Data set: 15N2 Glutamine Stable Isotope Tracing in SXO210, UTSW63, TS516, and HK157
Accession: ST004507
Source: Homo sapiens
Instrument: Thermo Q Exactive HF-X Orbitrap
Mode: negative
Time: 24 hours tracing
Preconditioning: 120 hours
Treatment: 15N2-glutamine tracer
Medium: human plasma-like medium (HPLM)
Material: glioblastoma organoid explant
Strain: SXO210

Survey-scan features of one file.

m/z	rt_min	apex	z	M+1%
77.040	10.47	1.4e5	-	-
297.153	10.47	1.3e5	-	-
269.212	10.47	9.2e4	-	-
121.039	10.47	8.8e4	-	-
347.003	10.47	7.0e4	-	-
180.088	10.47	5.1e4	-	-
97.029	10.47	4.8e4	-	-
282.207	10.47	4.7e4	-	-
237.124	10.47	4.6e4	-	-
164.979	10.49	5.7e5	-	-
99.009	10.49	9.9e4	-	-
165.031	10.51	1.7e5	-	-
203.056	10.51	1.5e5	-	-
158.009	10.51	1.2e5	-	-
154.966	10.51	5.3e4	-	-
87.009	10.53	2.7e5	-	-
88.988	10.56	5.7e5	-	-
225.217	10.56	1.4e5	-	-
210.972	10.56	9.4e4	-	-
288.949	10.58	2.4e5	-	-
225.985	10.58	1.9e5	-	-
119.037	10.58	1.2e5	-	-
282.948	10.58	1.0e5	-	-
119.031	10.58	6.5e4	-	-
366.926	10.58	6.2e4	-	-
287.953	10.58	6.2e4	-	-
159.102	10.58	5.1e4	-	-
396.865	10.60	4.9e4	-	-
200.986	10.62	4.8e5	1	10
178.963	10.62	1.7e5	-	-
210.007	10.62	1.6e5	-	-
253.914	10.62	1.6e5	-	-
97.959	10.62	1.6e5	-	-
165.036	10.62	1.6e5	-	-
165.006	10.62	1.2e5	-	-
359.040	10.62	1.2e5	-	-
271.925	10.62	1.1e5	-	-
134.916	10.62	9.0e4	-	-
272.921	10.62	7.5e4	-	-
170.997	10.62	5.9e4	-	-
155.037	10.62	5.3e4	-	-
270.925	10.64	8.8e5	-	-
174.937	10.64	8.6e5	-	-
216.909	10.64	7.3e5	-	-
196.923	10.64	3.0e5	-	-
348.902	10.64	3.0e5	-	-
389.050	10.64	2.9e5	-	-
330.892	10.64	2.1e5	-	-
254.911	10.64	1.7e5	-	-
194.937	10.64	1.1e5	-	-
254.865	10.64	8.3e4	-	-
312.894	10.64	7.6e4	-	-
352.833	10.64	6.7e4	-	-
218.905	10.64	5.4e4	-	-
118.942	10.66	4.1e5	-	-
232.883	10.66	2.6e5	-	-
200.945	10.66	2.2e5	-	-
276.847	10.66	1.8e5	-	-
216.919	10.66	1.6e5	-	-
218.944	10.66	1.4e5	-	-
238.891	10.66	1.3e5	-	-
260.873	10.66	1.2e5	-	-
99.009	10.66	1.1e5	-	-
132.056	10.66	8.8e4	-	-
336.859	10.66	8.7e4	-	-
284.968	10.66	6.7e4	-	-
292.821	10.66	6.5e4	-	-
124.004	10.66	6.0e4	-	-
199.134	10.66	5.9e4	-	-
358.850	10.66	5.7e4	-	-
177.040	10.66	5.2e4	-	-
101.026	10.66	5.0e4	-	-
374.899	10.66	5.0e4	-	-
164.980	10.68	8.5e5	-	-
106.041	10.68	8.4e5	-	-
291.083	10.68	3.7e5	-	-
272.883	10.68	2.8e5	-	-
77.040	10.68	1.5e5	-	-
261.073	10.68	1.3e5	-	-
297.153	10.68	9.1e4	-	-
298.922	10.68	7.5e4	-	-
130.041	10.68	6.9e4	-	-
323.037	10.68	6.7e4	-	-
241.980	10.68	6.6e4	-	-
180.981	10.68	6.3e4	-	-
147.030	10.68	5.0e4	-	-
109.942	10.68	5.0e4	-	-
155.071	10.68	4.8e4	-	-
79.957	10.70	1.6e5	-	-
112.015	10.70	4.7e4	-	-
265.148	10.72	3.6e5	-	-
289.067	10.72	2.2e5	-	-
271.057	10.72	8.9e4	-	-
124.051	10.72	8.9e4	-	-
148.051	10.72	8.7e4	-	-
106.043	10.72	5.0e4	-	-
165.031	10.74	2.1e5	-	-
121.005	10.78	1.4e5	-	-
165.007	10.80	1.9e5	-	-
166.025	10.80	7.3e4	-	-
121.027	10.82	1.4e5	-	-
121.039	10.82	6.6e4	-	-
147.030	10.82	5.1e4	-	-
232.924	10.84	6.1e5	-	-
73.029	10.84	4.0e5	-	-
173.957	10.84	2.6e5	-	-
292.891	10.84	1.9e5	-	-
370.869	10.84	9.8e4	-	-
114.936	10.84	8.4e4	-	-
165.031	10.86	1.3e5	-	-
119.037	10.86	7.0e4	-	-
156.066	10.86	4.8e4	-	-
302.947	10.88	5.4e4	-	-
165.058	10.89	7.0e5	-	-
164.981	10.89	2.8e5	-	-
165.039	10.89	9.3e4	-	-
77.040	10.91	1.7e5	-	-
278.929	10.91	5.7e4	-	-
214.969	10.93	1.1e5	-	-
220.944	10.93	1.1e5	-	-
114.936	10.93	8.2e4	-	-
124.004	10.93	5.6e4	-	-
116.934	10.93	4.7e4	-	-
154.947	10.95	5.7e5	-	-
265.148	10.95	3.4e5	-	-
92.011	10.95	1.1e5	-	-
136.051	10.95	8.1e4	-	-
215.056	10.95	7.1e4	-	-
282.207	10.95	6.5e4	-	-
174.962	10.95	5.1e4	-	-
210.931	10.97	1.6e5	-	-
118.041	10.97	5.3e4	-	-
165.036	11.01	1.5e5	-	-
121.039	11.01	5.8e4	-	-
121.040	11.03	5.3e4	-	-
233.978	11.03	4.7e4	-	-
225.218	11.05	1.5e5	-	-
115.015	11.05	6.1e4	-	-
344.958	11.05	5.5e4	-	-
196.065	11.07	5.2e4	-	-
164.981	11.11	5.4e5	-	-
101.062	11.11	1.6e5	-	-
77.040	11.11	1.5e5	-	-
114.936	11.11	8.4e4	-	-
87.020	11.11	6.3e4	-	-
124.004	11.11	5.4e4	-	-
156.066	11.11	4.6e4	-	-
94.030	11.13	5.0e4	-	-
118.969	11.15	4.6e4	-	-
165.011	11.17	1.2e5	-	-
220.887	11.21	4.8e4	-	-
189.040	11.23	2.3e5	-	-
165.007	11.23	1.7e5	-	-
204.970	11.23	7.9e4	-	-
84.009	11.23	6.2e4	-	-
96.977	11.23	5.3e4	-	-
129.019	11.25	1.4e5	-	-
116.972	11.25	1.1e5	-	-
145.052	11.25	8.2e4	-	-
356.898	11.25	5.5e4	-	-
157.994	11.25	5.2e4	-	-
163.051	11.25	5.0e4	-	-
113.061	11.25	4.9e4	-	-
184.976	11.25	4.8e4	-	-
208.934	11.26	4.4e5	-	-
77.040	11.26	1.5e5	-	-
416.962	11.26	1.1e5	-	-
286.912	11.26	1.1e5	-	-
114.936	11.26	1.0e5	-	-
155.947	11.26	8.5e4	-	-
235.953	11.26	7.1e4	-	-
236.918	11.26	6.6e4	-	-
170.997	11.26	5.8e4	-	-
155.037	11.26	5.6e4	-	-
418.901	11.26	4.8e4	-	-
166.027	11.26	4.7e4	-	-
83.025	11.28	7.8e5	-	-
109.041	11.28	3.8e5	-	-
91.030	11.28	1.9e5	-	-
136.051	11.28	1.1e5	-	-
107.036	11.28	1.1e5	-	-
120.057	11.28	1.1e5	-	-
92.025	11.28	1.0e5	-	-
148.051	11.28	9.9e4	-	-
82.030	11.28	9.8e4	-	-
150.067	11.28	9.7e4	-	-
110.036	11.28	7.6e4	-	-
97.041	11.28	7.6e4	-	-
108.020	11.28	5.9e4	-	-
93.009	11.28	5.5e4	-	-
139.051	11.28	5.1e4	-	-
225.219	11.30	1.4e5	-	-
132.056	11.30	1.4e5	-	-
125.035	11.30	8.9e4	-	-
130.041	11.32	8.1e4	-	-
238.994	11.32	6.9e4	-	-
136.040	11.32	4.8e4	-	-
126.031	11.34	8.4e4	-	-
234.872	11.36	5.5e5	-	-
156.895	11.36	3.1e5	-	-
143.071	11.36	1.9e5	-	-
175.024	11.36	1.7e5	-	-
316.847	11.36	1.5e5	-	-
134.036	11.36	1.3e5	-	-
107.025	11.36	9.1e4	-	-
314.847	11.36	7.8e4	-	-
317.848	11.36	6.7e4	-	-
320.850	11.36	6.6e4	-	-
238.870	11.38	6.5e5	-	-
164.981	11.38	4.4e5	-	-
160.892	11.38	3.8e5	-	-
242.872	11.38	3.4e5	-	-
158.893	11.38	2.0e5	-	-
161.894	11.38	2.0e5	-	-
119.059	11.38	1.3e5	-	-
154.014	11.38	5.2e4	-	-
240.871	11.40	9.6e5	-	-
237.871	11.40	6.4e5	-	-
162.893	11.40	5.9e5	-	-
159.894	11.40	3.6e5	-	-
239.871	11.40	3.5e5	-	-
236.870	11.40	3.3e5	-	-
137.003	11.40	3.2e5	-	-
164.895	11.40	2.1e5	-	-
318.848	11.40	1.6e5	-	-
121.026	11.40	1.3e5	-	-
315.848	11.40	1.0e5	-	-
165.040	11.40	6.4e4	-	-
131.082	11.40	5.5e4	-	-
312.849	11.42	1.1e5	-	-
94.993	11.42	9.5e4	-	-
114.936	11.42	8.6e4	-	-
156.912	11.42	5.3e4	-	-
180.088	11.42	5.0e4	-	-
121.054	11.46	1.9e5	-	-
121.026	11.46	1.0e5	-	-
74.025	11.48	8.7e5	-	-
325.184	11.48	4.3e5	1	20
311.168	11.48	3.7e5	1	12
265.148	11.48	3.4e5	-	-
339.200	11.48	2.4e5	-	-
297.153	11.48	1.0e5	-	-
164.981	11.52	3.5e5	-	-
119.036	11.52	2.0e5	-	-
165.004	11.52	1.3e5	-	-
77.040	11.54	1.6e5	-	-
93.034	11.56	4.5e5	-	-
165.036	11.56	1.3e5	-	-
83.025	11.60	8.1e5	-	-
98.967	11.60	1.8e5	-	-
92.025	11.60	1.0e5	-	-
132.056	11.60	1.0e5	-	-
137.035	11.60	1.0e5	-	-
148.051	11.60	1.0e5	-	-
125.035	11.60	9.8e4	-	-
338.984	11.60	9.5e4	-	-
97.041	11.60	9.2e4	-	-
82.030	11.60	9.0e4	-	-
124.051	11.60	8.3e4	-	-
113.036	11.60	5.7e4	-	-
139.051	11.60	4.7e4	-	-
156.994	11.60	4.7e4	-	-
225.216	11.64	9.9e4	-	-
165.059	11.69	6.6e5	-	-
165.015	11.69	5.1e5	-	-
165.983	11.69	6.8e4	-	-
94.981	11.73	5.2e5	-	-
292.891	11.75	1.8e5	-	-
339.200	11.75	1.1e5	-	-
370.868	11.75	1.1e5	-	-
310.902	11.75	9.5e4	-	-
292.946	11.75	6.2e4	-	-
165.058	11.77	6.8e5	1	9
170.943	11.77	1.9e5	-	-
165.027	11.77	1.7e5	-	-
121.039	11.77	6.3e4	-	-
325.184	11.89	2.2e5	-	-
311.168	11.89	1.9e5	-	-
265.148	11.89	1.7e5	-	-
101.062	11.91	5.8e4	-	-
164.980	11.93	7.1e5	-	-
99.926	11.93	1.2e5	-	-
165.007	11.93	1.2e5	-	-
194.855	11.93	1.1e5	-	-
225.215	11.93	1.0e5	-	-
116.905	11.93	8.9e4	-	-
116.952	11.93	8.5e4	-	-
194.900	11.93	8.2e4	-	-
257.925	11.93	5.9e4	-	-
168.989	11.93	5.3e4	-	-
237.124	11.93	4.8e4	-	-
93.034	11.95	3.9e5	-	-
77.040	11.95	2.1e5	-	-
176.895	11.95	1.1e5	-	-
94.992	11.95	8.2e4	-	-
266.948	11.95	4.8e4	-	-
73.029	11.97	2.5e5	-	-
156.998	11.97	1.5e5	-	-
120.035	11.97	1.5e5	-	-
181.014	11.97	8.2e4	-	-
132.900	11.97	6.9e4	-	-
165.059	12.01	5.3e5	-	-
99.009	12.03	5.3e4	-	-
106.041	12.07	6.0e5	-	-
117.929	12.09	6.1e5	-	-
121.054	12.10	2.9e5	-	-
225.216	12.16	1.7e5	-	-
74.025	12.18	8.6e5	-	-
76.970	12.18	2.8e5	-	-
164.011	12.18	2.2e5	-	-
158.970	12.18	2.0e5	-	-
94.993	12.18	1.9e5	-	-
239.059	12.18	1.2e5	-	-
330.034	12.18	9.7e4	-	-
300.490	12.18	6.7e4	-	-
156.994	12.18	6.5e4	-	-
155.037	12.18	6.1e4	-	-
286.916	12.18	6.0e4	-	-
329.924	12.18	5.4e4	-	-
77.868	12.18	4.7e4	-	-
77.811	12.18	4.7e4	-	-
87.020	12.18	4.6e4	-	-
350.860	12.20	7.9e5	1	25
89.024	12.20	7.6e5	-	-
136.891	12.20	7.5e5	-	-
166.054	12.20	5.2e5	1	7
196.902	12.20	4.3e5	-	-
232.979	12.20	3.8e5	-	-
270.888	12.20	3.0e5	-	-
274.880	12.20	2.9e5	1	26
77.040	12.20	2.9e5	-	-
325.184	12.20	2.8e5	1	19
196.904	12.20	2.5e5	-	-
225.217	12.20	2.5e5	-	-
217.003	12.20	2.5e5	-	-
339.200	12.20	2.4e5	-	-
311.169	12.20	2.3e5	-	-
135.894	12.20	2.2e5	-	-
265.148	12.20	2.0e5	-	-
137.892	12.20	1.6e5	-	-
210.931	12.20	1.6e5	-	-
122.022	12.20	1.5e5	-	-
428.838	12.20	1.4e5	-	-
348.001	12.20	1.4e5	-	-
338.984	12.20	1.4e5	-	-
98.967	12.20	1.3e5	-	-
142.020	12.20	1.3e5	-	-
191.020	12.20	1.3e5	-	-
165.983	12.20	1.3e5	-	-
336.898	12.20	1.3e5	-	-
347.003	12.20	1.2e5	-	-
132.900	12.20	1.1e5	-	-
153.030	12.20	9.4e4	-	-
286.912	12.20	9.0e4	-	-
154.966	12.20	8.6e4	-	-
143.915	12.20	8.2e4	-	-
161.045	12.20	8.0e4	-	-
112.004	12.20	7.8e4	-	-
235.953	12.20	6.5e4	-	-
238.108	12.20	6.4e4	-	-
224.165	12.20	5.9e4	-	-
147.030	12.20	5.9e4	-	-
169.098	12.20	5.9e4	-	-
140.035	12.20	5.8e4	-	-
352.997	12.20	5.2e4	-	-
318.921	12.20	4.9e4	-	-
370.869	12.20	4.6e4	-	-
116.952	12.22	1.6e5	-	-
290.894	12.22	1.1e5	-	-
159.893	12.22	9.8e4	-	-
306.076	12.22	9.1e4	-	-
181.014	12.22	9.1e4	-	-
106.041	12.24	1.6e5	-	-
265.944	12.26	2.5e5	1	26
165.009	12.26	1.0e5	-	-
195.910	12.26	9.0e4	-	-
134.897	12.26	5.4e4	-	-
372.808	12.26	5.4e4	-	-
214.859	12.26	5.3e4	-	-
294.831	12.28	5.1e5	1	21
166.054	12.28	4.4e5	-	-
262.950	12.28	1.5e5	-	-
217.854	12.28	1.2e5	-	-
83.025	12.28	1.1e5	-	-
266.943	12.28	7.7e4	-	-
84.009	12.28	4.8e4	-	-
292.836	12.28	4.7e4	-	-
119.031	12.34	6.0e4	-	-
193.911	12.34	5.9e4	-	-
114.934	12.36	7.3e5	-	-
216.853	12.36	5.2e5	-	-
118.927	12.36	3.6e5	-	-
176.895	12.36	2.0e5	-	-
99.926	12.36	1.9e5	-	-
145.098	12.36	1.8e5	-	-
316.890	12.36	5.3e4	-	-
227.101	12.36	5.1e4	-	-
236.887	12.36	4.8e4	-	-
298.931	12.36	4.6e4	-	-
137.003	12.45	9.2e5	-	-
